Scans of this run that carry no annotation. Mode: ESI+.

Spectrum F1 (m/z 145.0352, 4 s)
m/z;intensidad
84.9598;1.000
122.0192;0.769
102.9702;0.293
120.9808;0.170
121.9662;0.062
97.0075;0.057
56.9652;0.042
99.0438;0.032

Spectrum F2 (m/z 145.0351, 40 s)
m/z;intensidad
84.9598;1.000
122.0192;0.976
102.9702;0.285
120.9808;0.179
97.0076;0.089
56.9653;0.060
121.9664;0.051
100.1121;0.048
99.0441;0.046
86.0963;0.031

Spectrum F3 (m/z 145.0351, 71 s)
m/z;intensidad
84.9598;1.000
122.0192;0.822
102.9702;0.287
120.9808;0.162
97.0076;0.086
121.9662;0.047
99.0440;0.044
56.9652;0.034

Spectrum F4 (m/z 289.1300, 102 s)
m/z;intensidad
237.9074;1.000
248.9004;0.529
90.9764;0.440
192.9106;0.417
84.9596;0.302
231.1204;0.283
221.7511;0.278
266.9118;0.264
139.0082;0.237
153.8897;0.228

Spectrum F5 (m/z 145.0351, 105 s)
m/z;intensidad
84.9598;1.000
122.0192;0.920
102.9702;0.302
120.9808;0.183
97.0077;0.083
56.9652;0.047
121.9662;0.047
99.0440;0.032

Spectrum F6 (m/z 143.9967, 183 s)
m/z;intensidad
84.9597;1.000
122.0191;0.425
79.0180;0.366
88.0231;0.320
102.9702;0.277
120.9808;0.158
56.9652;0.086
120.0235;0.084
97.0076;0.054
121.9658;0.051

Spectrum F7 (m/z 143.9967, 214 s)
m/z;intensidad
84.9597;1.000
79.0180;0.745
88.0232;0.551
122.0191;0.453
102.9702;0.304
120.9807;0.195
56.9652;0.146
70.0128;0.098
120.0235;0.093
121.9661;0.076

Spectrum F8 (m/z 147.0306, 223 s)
m/z;intensidad
124.0148;1.000
123.9642;0.403
122.0190;0.208
142.0253;0.206
84.9597;0.146
97.0076;0.116
88.9526;0.107
64.9276;0.103
123.0229;0.045
147.0311;0.039

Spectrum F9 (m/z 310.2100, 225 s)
m/z;intensidad
250.1775;1.000
292.2259;0.548
156.0116;0.208
156.0763;0.194
101.0594;0.056
138.1272;0.045

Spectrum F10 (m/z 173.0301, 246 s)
m/z;intensidad
150.0143;1.000
122.0193;0.655
132.0036;0.194
148.9771;0.176
99.0033;0.112
130.9664;0.060
149.9407;0.060
125.9613;0.039
107.9503;0.031

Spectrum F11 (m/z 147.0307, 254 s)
m/z;intensidad
124.0149;1.000
123.9644;0.634
84.9599;0.206
122.0191;0.138
97.0078;0.127
88.9525;0.111
64.9276;0.062
142.0258;0.058
123.0231;0.045
147.0306;0.038

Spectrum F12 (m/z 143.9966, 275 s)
m/z;intensidad
79.0180;1.000
88.0232;0.739
84.9597;0.558
122.0192;0.291
121.9661;0.272
56.9652;0.162
102.9702;0.158
70.0128;0.115
120.9807;0.085
97.0284;0.043

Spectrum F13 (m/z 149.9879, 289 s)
m/z;intensidad
122.0191;1.000
87.0041;0.687
67.9352;0.516
126.9716;0.388
99.0032;0.303
144.9826;0.259
105.0335;0.257
140.9511;0.246
128.0193;0.229
140.0297;0.214

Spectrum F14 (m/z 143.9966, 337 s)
m/z;intensidad
79.0180;1.000
88.0231;0.792
121.9661;0.463
84.9597;0.236
56.9652;0.165
122.0191;0.119
70.0128;0.110
62.9294;0.071
102.9702;0.070
97.0283;0.037

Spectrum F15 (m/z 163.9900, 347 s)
m/z;intensidad
113.9638;1.000
140.0299;0.649
131.9743;0.567
105.0335;0.562
100.0245;0.522
72.9374;0.355
139.9820;0.252
140.9725;0.196
90.9476;0.125
116.9659;0.107

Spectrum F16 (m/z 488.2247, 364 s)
m/z;intensidad
419.1776;1.000
442.1938;0.198
437.1883;0.173
401.1656;0.169
420.1810;0.083
424.1848;0.032

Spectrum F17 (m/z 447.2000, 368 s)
m/z;intensidad
419.1779;1.000
401.1677;0.373
60.0551;0.047

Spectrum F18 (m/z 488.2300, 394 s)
m/z;intensidad
419.1770;1.000
401.1645;0.415
437.1893;0.109
442.1957;0.063
274.9743;0.054
239.2757;0.054
239.2515;0.051
68.9470;0.050
229.1465;0.048

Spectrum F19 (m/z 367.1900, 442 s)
m/z;intensidad
321.1571;1.000
303.1458;0.952
174.9900;0.743
173.0108;0.668
189.0059;0.660
177.0062;0.527
116.9719;0.456
158.9948;0.300
191.0217;0.233
339.1688;0.217

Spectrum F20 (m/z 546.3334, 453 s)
m/z;intensidad
375.1711;1.000
319.1086;0.448
431.2355;0.402
487.2962;0.116
263.0468;0.111
57.0705;0.096
429.7636;0.057
204.0099;0.050
280.1133;0.044

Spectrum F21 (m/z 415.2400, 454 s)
m/z;intensidad
313.2041;1.000
331.2154;0.645
295.1948;0.172
314.2084;0.152
415.2339;0.054
369.2328;0.051
261.3048;0.041
131.0016;0.039
262.9375;0.033
94.0517;0.031

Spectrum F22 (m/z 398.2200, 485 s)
m/z;intensidad
115.9640;1.000
333.8242;0.364
133.9748;0.344
191.0012;0.218
176.9851;0.216
351.1837;0.212
333.1730;0.199
175.0059;0.158
118.9675;0.085
334.1779;0.085

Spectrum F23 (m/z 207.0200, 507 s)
m/z;intensidad
115.9641;1.000
133.9746;0.465
184.0017;0.135
165.9907;0.068
156.9910;0.065
165.1135;0.055
116.9722;0.052
84.9599;0.040

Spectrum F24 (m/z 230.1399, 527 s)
m/z;intensidad
230.1416;1.000
165.9626;0.671
121.9727;0.448
148.0870;0.287
184.8890;0.256
120.9648;0.239
119.9571;0.114
118.9494;0.106
189.1132;0.081
143.9808;0.074

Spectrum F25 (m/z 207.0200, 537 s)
m/z;intensidad
115.9641;1.000
133.9746;0.413
184.0016;0.124
165.1134;0.100
156.9908;0.064
165.9907;0.059
116.9727;0.055
148.0870;0.042
124.0868;0.040
166.0971;0.035

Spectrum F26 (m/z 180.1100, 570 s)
m/z;intensidad
116.9719;1.000
180.1133;0.375
139.9880;0.307
111.9685;0.158
138.1027;0.149
113.9634;0.051
121.0756;0.039
164.0817;0.032
122.0707;0.031

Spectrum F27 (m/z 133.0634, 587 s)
m/z;intensidad
89.0019;1.000
98.0072;0.790
133.0635;0.488
117.9596;0.258
86.0967;0.093
90.0006;0.087
92.0372;0.077
65.0263;0.076
107.0123;0.059
99.0058;0.058

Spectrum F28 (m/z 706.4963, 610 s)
m/z;intensidad
495.2664;1.000
439.2032;0.588
551.3290;0.318
383.1413;0.263
327.0806;0.114
607.3929;0.110
663.4562;0.096
277.1705;0.089
552.3350;0.079
507.7960;0.078

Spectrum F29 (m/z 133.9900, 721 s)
m/z;intensidad
90.0007;1.000
99.0060;0.822
89.0020;0.314
91.0005;0.286
98.0072;0.255
100.0058;0.245
119.9574;0.229
84.9598;0.199
121.9663;0.149
101.0113;0.146

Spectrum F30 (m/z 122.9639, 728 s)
m/z;intensidad
79.0180;1.000
88.0231;0.481
56.9652;0.348
70.0128;0.150

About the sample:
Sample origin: Homo sapiens
MS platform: Q Exactive
Study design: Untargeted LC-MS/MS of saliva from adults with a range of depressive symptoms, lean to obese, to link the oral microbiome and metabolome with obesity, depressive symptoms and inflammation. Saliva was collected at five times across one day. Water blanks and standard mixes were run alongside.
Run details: material: saliva; time: 10:00 h; extract: 80% methanol
Dataset: SEED - Saliva Dataset
Tags: saliva, human, SEED
Accession: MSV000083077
